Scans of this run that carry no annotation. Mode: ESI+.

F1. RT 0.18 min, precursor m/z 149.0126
{"productMz": [46.987, 55.002, 72.987, 84.960, 104.047, 116.978],
 "h": [5, 19, 20, 100, 13, 8]}

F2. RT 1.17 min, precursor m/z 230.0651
{"productMz": [85.945, 121.064, 142.998, 169.975, 230.065],
 "h": [10, 9, 4, 8, 100]}

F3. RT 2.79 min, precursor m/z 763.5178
{"productMz": [59.060, 60.044, 101.072],
 "h": [36, 10, 100]}

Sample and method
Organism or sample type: Penicillium manginii
Mass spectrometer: 6545 Q-TOF LC/MS
Genotype: wild type
Strain: 31230
Time: 11 days
Medium: CY30
Extract: diluted in acetonitrile
Title: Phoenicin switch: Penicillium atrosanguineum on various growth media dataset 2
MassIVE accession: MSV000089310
